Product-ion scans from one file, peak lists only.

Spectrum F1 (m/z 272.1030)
mz: [220.097, 221.102, 222.103]
h: [10000, 1429, 170]
